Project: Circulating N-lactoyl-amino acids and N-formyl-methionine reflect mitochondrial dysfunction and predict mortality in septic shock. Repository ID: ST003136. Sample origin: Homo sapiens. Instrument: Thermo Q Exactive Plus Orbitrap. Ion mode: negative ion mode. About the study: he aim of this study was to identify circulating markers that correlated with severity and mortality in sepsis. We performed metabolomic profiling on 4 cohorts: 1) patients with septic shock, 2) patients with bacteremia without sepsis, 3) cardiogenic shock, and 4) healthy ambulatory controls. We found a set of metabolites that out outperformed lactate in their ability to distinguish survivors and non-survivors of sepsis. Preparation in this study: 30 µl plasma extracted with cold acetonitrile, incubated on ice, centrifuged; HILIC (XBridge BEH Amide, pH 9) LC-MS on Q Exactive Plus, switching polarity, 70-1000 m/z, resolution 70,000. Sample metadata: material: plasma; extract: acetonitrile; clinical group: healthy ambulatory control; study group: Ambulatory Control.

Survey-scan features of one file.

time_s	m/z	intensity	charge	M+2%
387	85.005	3.2e5	-	-
387	229.093	2.5e5	-	-
387	416.145	1.8e5	-	-
387	325.114	1.5e5	-	-
387	435.152	1.1e5	-	-
387	211.034	1.1e5	-	-
387	285.989	9.7e4	-	-
387	178.072	9.6e4	-	-
387	189.052	7.9e4	-	-
387	458.910	7.5e4	-	-
387	220.945	5.6e4	-	-
387	157.994	4.9e4	-	-
387	174.955	4.3e4	-	-
388	172.958	7.4e5	-	-
388	353.149	6.9e5	-	-
388	185.076	4.4e5	-	-
388	105.038	2.7e5	-	-
388	434.948	1.8e5	-	-
388	140.962	1.8e5	-	-
388	392.938	1.1e5	-	-
388	154.947	1.0e5	-	-
388	352.146	9.8e4	-	-
388	474.941	9.4e4	-	-
388	335.139	7.9e4	-	-
388	149.055	7.5e4	-	-
388	123.048	6.0e4	-	-
388	183.016	5.1e4	-	-
388	344.958	4.9e4	-	-
388	184.073	4.2e4	-	-
388	110.036	3.7e4	-	-
389	147.030	4.4e5	-	-
389	344.006	4.3e5	-	-
389	194.906	4.1e5	-	-
389	318.020	1.8e5	-	-
389	365.988	8.4e4	-	-
389	123.902	6.9e4	-	-
389	120.038	3.7e4	-	-
391	274.105	7.7e5	-	-
391	296.086	1.0e5	-	-
391	240.871	1.0e5	-	-
391	234.872	6.7e4	-	-
391	94.005	4.1e4	-	-
391	171.103	3.7e4	-	-
392	282.948	3.9e5	-	-
392	96.956	3.7e5	-	-
392	120.938	2.8e5	-	-
392	411.020	2.3e5	-	-
392	96.955	1.7e5	-	-
392	136.953	1.5e5	-	-
392	331.839	1.4e5	-	-
392	433.002	8.2e4	-	-
392	95.952	7.6e4	-	-
392	129.092	6.5e4	-	-
392	127.015	5.6e4	-	-
392	117.056	5.4e4	-	-
392	262.869	4.9e4	-	-
392	158.935	3.9e4	-	-
393	96.964	8.9e5	-	-
393	336.859	8.8e5	-	-
393	112.937	6.8e5	-	-
393	260.873	6.7e5	-	-
393	73.030	5.9e5	-	-
393	456.808	5.5e5	-	-
393	218.905	5.0e5	-	-
393	96.964	3.9e5	-	-
393	358.841	3.7e5	-	-
393	478.790	3.2e5	-	-
393	402.804	2.6e5	-	-
393	380.823	2.6e5	-	-
393	96.965	2.4e5	-	-
393	97.964	2.2e5	-	-
393	116.983	2.2e5	-	-
393	230.031	2.0e5	-	-
393	500.771	1.6e5	-	-
393	96.967	1.5e5	-	-
393	134.916	1.5e5	-	-
393	232.883	1.3e5	-	-
393	180.943	1.2e5	-	-
393	522.754	1.0e5	-	-
393	632.205	9.4e4	-	-
393	92.026	8.9e4	-	-
393	161.948	8.5e4	-	-
393	142.051	6.3e4	-	-
393	254.865	5.3e4	-	-
393	157.087	4.2e4	-	-
394	240.938	2.9e5	-	-
394	544.736	1.9e5	-	-
394	484.808	1.6e5	-	-
394	143.915	1.4e5	-	-
394	382.869	1.2e5	-	-
394	227.104	7.8e4	-	-
394	114.934	6.5e4	-	-
394	288.950	6.2e4	-	-
394	454.984	5.0e4	-	-
395	116.929	7.7e5	-	-
395	194.906	5.0e5	-	-
395	322.941	2.1e5	-	-
395	306.910	1.2e5	-	-
395	388.913	1.2e5	-	-
395	364.951	8.7e4	-	-
395	117.929	8.6e4	-	-
395	195.906	8.1e4	-	-
395	224.906	7.3e4	-	-
395	470.916	5.7e4	-	-
395	476.966	5.3e4	-	-
395	210.972	4.7e4	-	-
395	446.954	4.5e4	-	-
395	126.020	3.8e4	-	-
397	135.030	7.3e5	-	-
397	195.051	6.1e5	-	-
397	165.040	3.3e5	-	-
397	167.021	2.8e5	-	-
397	107.046	2.8e5	-	-
397	191.056	2.0e5	-	-
397	328.984	1.8e5	-	-
397	286.974	1.8e5	-	-
397	118.051	1.8e5	-	-
397	147.041	1.0e5	-	-
397	269.089	6.5e4	-	-
397	98.949	4.4e4	-	-
398	85.030	8.0e5	1	-
398	175.025	2.8e5	-	-
398	203.067	2.4e5	-	-
398	201.052	2.0e5	-	-
400	347.003	7.9e5	-	-
400	935.193	3.7e5	-	-
400	348.999	3.6e5	-	-
401	643.104	1.0e6	-	-
401	145.540	8.9e5	-	-
401	143.082	7.6e5	-	-
401	203.104	7.4e5	-	-
401	157.098	6.5e5	-	-
401	86.025	5.3e5	-	-
401	114.056	4.3e5	-	-
401	233.078	4.2e5	-	-
401	215.067	3.7e5	-	-
401	351.050	3.2e5	-	-
401	73.023	2.6e5	-	-
401	973.139	2.3e5	-	-
401	101.048	2.0e5	-	-
403	505.040	8.2e5	-	-
403	989.105	7.3e5	-	-
403	681.049	6.2e5	-	-
403	292.100	5.9e5	-	-
403	337.021	5.2e5	-	-
403	77.298	5.2e5	-	-
403	82.259	5.2e5	-	-
403	168.006	5.0e5	-	-
403	73.232	4.5e5	-	-
403	369.060	4.2e5	-	-
403	169.977	4.1e5	-	-
403	311.019	3.5e5	-	-
403	329.233	3.5e5	-	-
403	284.032	3.4e5	-	-
403	141.012	1.9e5	-	-
403	183.992	1.2e5	-	-
404	290.921	1.0e6	1	-
404	426.997	3.4e5	-	-
404	366.986	3.3e5	-	-
404	190.036	2.4e5	-	-
404	116.072	2.3e5	-	-
404	174.041	1.8e5	-	-
404	221.067	1.7e5	-	-
404	130.087	1.2e5	-	-
404	171.078	1.1e5	-	-
405	397.079	6.4e5	-	-
405	403.100	3.7e5	-	-
405	209.030	2.8e5	-	-
405	237.007	1.5e5	-	-
406	87.009	9.5e5	-	-
406	205.035	9.2e5	-	-
406	191.009	5.3e5	-	-
406	91.030	2.6e5	-	-
406	391.008	1.5e5	-	-
406	315.050	9.2e4	-	-
406	402.103	7.8e4	-	-
407	73.030	5.6e5	-	-
407	212.075	2.4e5	-	-
407	143.021	1.4e5	-	-
407	314.055	1.2e5	-	-
407	957.173	1.1e5	-	-
407	191.047	1.1e5	-	-
407	411.033	1.0e5	-	-
407	114.936	7.2e4	-	-
407	102.056	5.4e4	-	-
407	143.035	5.4e4	-	-
408	433.015	3.6e5	-	-
408	307.078	3.4e5	-	-
408	293.997	2.5e5	-	-
408	627.138	1.4e5	-	-
408	105.038	1.2e5	-	-
408	703.032	1.1e5	-	-
408	372.971	9.2e4	-	-
408	235.046	7.3e4	-	-
408	227.087	5.6e4	-	-
408	521.057	5.4e4	-	-
408	709.050	5.1e4	-	-
408	216.020	4.9e4	-	-
408	995.121	4.3e4	-	-
410	294.993	9.7e5	1	4
410	335.047	5.0e5	1	38
410	665.085	2.1e5	1	-
410	154.999	1.4e5	-	-
410	217.016	1.4e5	-	-
410	158.989	5.8e4	-	-
410	505.093	5.7e4	-	-
410	158.994	4.9e4	-	-
410	171.139	4.2e4	-	-
410	223.082	4.1e4	-	-
410	350.002	3.6e4	-	-
411	305.063	1.2e5	-	-
411	407.090	1.1e5	-	-
411	213.002	1.0e5	-	-
411	141.023	8.2e4	-	-
411	519.039	5.9e4	-	-
411	239.077	5.5e4	-	-
411	649.120	5.4e4	-	-
411	275.089	4.7e4	-	-
411	130.998	4.6e4	-	-
411	84.029	4.0e4	-	-
412	73.030	6.1e5	1	-
412	449.152	3.9e5	1	-
412	191.108	3.0e5	-	-
412	91.030	2.9e5	-	-
412	401.069	2.2e5	-	-
412	191.037	1.4e5	-	-
412	272.071	1.4e5	-	-
412	74.025	1.1e5	-	-
412	191.000	8.5e4	-	-
412	368.986	6.4e4	-	-
412	111.013	6.0e4	-	-
412	191.043	5.6e4	-	-
412	348.007	5.4e4	-	-
412	434.018	5.0e4	-	-
413	96.970	8.3e5	-	-
413	190.929	2.0e5	-	-
413	280.043	1.0e5	-	-
413	261.073	5.8e4	-	-
413	130.023	4.9e4	-	-
413	256.236	3.9e4	-	-
413	365.988	3.8e4	-	-
414	147.030	7.0e5	1	-
414	448.990	1.0e5	-	-
414	118.942	9.3e4	-	-
414	123.902	6.3e4	-	-
414	725.016	6.1e4	-	-
414	473.008	5.7e4	-	-
414	425.998	5.1e4	-	-
414	348.000	4.7e4	-	-
414	150.056	4.3e4	-	-
414	88.012	3.9e4	-	-
415	342.000	4.9e5	-	-
415	357.029	2.1e5	-	-
415	335.158	1.0e5	-	-
415	515.018	7.9e4	-	-
415	341.177	6.7e4	-	-
415	370.981	3.6e4	-	-
417	126.017	1.1e5	-	-
417	247.057	6.1e4	-	-
418	439.033	9.9e4	-	-
418	200.945	8.8e4	-	-
418	293.135	8.1e4	-	-
418	299.156	5.6e4	-	-
418	503.162	5.0e4	-	-
418	344.017	4.4e4	-	-
419	116.929	1.9e5	-	-
419	141.024	6.2e4	-	-
419	373.003	6.2e4	-	-
419	455.007	5.4e4	-	-
419	80.012	4.7e4	-	-
419	470.972	3.7e4	-	-
420	73.030	5.6e5	-	-
420	100.986	2.5e5	-	-
420	154.062	2.0e5	-	-
420	91.051	1.9e5	-	-
420	253.032	9.3e4	-	-
420	295.005	7.1e4	-	-
420	335.036	4.1e4	-	-
421	85.030	3.1e5	-	-
421	85.005	2.5e5	-	-
421	316.045	2.4e5	-	-
421	296.038	1.7e5	-	-
421	134.018	1.0e5	-	-
421	591.037	3.9e4	-	-
423	307.151	2.2e5	1	-
423	343.002	1.3e5	-	-
423	313.172	1.1e5	-	-
423	117.016	7.9e4	-	-
423	553.090	6.0e4	-	-
423	501.023	4.9e4	-	-
423	217.120	4.2e4	-	-
424	260.999	6.8e5	1	8
424	120.012	5.9e5	1	-
424	300.991	1.8e5	-	-
424	151.984	1.4e5	-	-
424	276.973	8.7e4	-	-
424	103.004	8.6e4	-	-
424	240.015	8.4e4	-	-
424	142.996	7.9e4	-	-
424	358.976	7.0e4	-	-
424	74.007	6.9e4	-	-
424	575.072	5.6e4	-	-
424	425.005	5.2e4	-	-
424	140.012	4.8e4	-	-
424	523.004	3.8e4	-	-
424	569.055	3.7e4	-	-
425	137.036	8.0e4	-	-
425	144.976	4.6e4	-	-
426	320.062	1.1e5	-	-
426	382.994	6.4e4	-	-
428	317.046	4.4e4	-	-
430	221.061	6.1e4	-	-
433	147.030	5.2e5	-	-
433	191.056	1.1e5	-	-
433	174.041	1.0e5	-	-
433	160.025	6.6e4	-	-
433	411.043	5.6e4	-	-
433	203.104	5.0e4	-	-
433	202.120	4.4e4	-	-
434	368.059	1.7e5	1	-
434	203.068	6.3e4	-	-
434	141.011	3.8e4	-	-
435	145.014	9.4e4	-	-
435	240.001	3.9e4	-	-
438	328.985	1.0e5	-	-
439	425.081	5.2e4	-	-
440	242.080	6.3e4	-	-
441	302.147	6.8e4	-	-
441	344.959	4.7e4	-	-
443	305.023	6.8e4	-	-
443	288.132	6.7e4	-	-
443	196.983	5.0e4	-	-
443	139.026	4.6e4	-	-
444	310.979	4.1e4	-	-
447	274.141	9.0e4	-	-
447	260.125	7.3e4	-	-
448	246.981	2.6e5	-	-
448	163.025	1.2e5	-	-
449	183.016	6.8e4	-	-
450	82.954	7.5e4	-	-
453	167.021	3.6e5	-	-
454	201.136	2.6e5	-	-
456	345.015	5.8e4	-	-
457	368.976	3.7e4	-	-
458	286.974	9.5e4	-	-
462	204.971	1.8e5	-	-
463	182.989	5.2e4	-	-
463	164.978	4.0e4	-	-
465	200.955	6.5e4	-	-
466	181.010	5.3e5	-	-
466	364.961	1.1e5	-	-
466	262.955	1.1e5	-	-
466	302.948	5.6e4	-	-
467	114.980	5.6e4	-	-
467	270.943	4.7e4	-	-
467	177.040	4.7e4	-	-
467	204.913	4.3e4	-	-
468	100.986	2.5e5	-	-
468	298.932	1.4e5	-	-
468	220.945	1.1e5	-	-
468	98.949	7.5e4	-	-
468	320.914	3.8e4	-	-
470	200.986	9.3e4	-	-
470	116.973	4.7e4	-	-
470	276.950	4.2e4	-	-
472	260.976	2.5e5	-	-
472	278.932	3.7e4	-	-
474	282.958	2.4e5	-	-
474	263.013	1.1e5	-	-
474	380.935	6.9e4	-	-
476	78.959	5.8e5	-	-
479	187.120	2.5e5	1	-
479	269.123	4.7e4	-	-
479	145.050	4.1e4	-	-
480	213.086	6.5e4	-	-
481	397.048	5.0e4	-	-
482	195.086	3.8e5	1	-
482	277.089	2.4e5	1	-
482	337.111	1.9e5	1	-
482	305.048	1.5e5	-	-
482	375.067	1.4e5	-	-
482	327.176	9.1e4	-	-
482	359.093	7.0e4	-	-
482	419.114	7.0e4	-	-
482	413.023	5.9e4	-	-
482	309.037	5.8e4	-	-
482	353.085	4.5e4	-	-
482	258.082	4.1e4	-	-
482	173.111	4.0e4	-	-
484	451.201	1.2e5	-	-
484	467.175	8.2e4	-	-
484	391.041	7.4e4	-	-
484	178.059	7.1e4	-	-
484	489.157	6.9e4	-	-
484	211.060	4.1e4	-	-
485	369.198	5.5e5	1	-
485	347.216	2.5e5	1	-
485	174.102	1.2e5	-	-
485	521.328	1.1e5	1	-
485	216.135	4.0e4	-	-
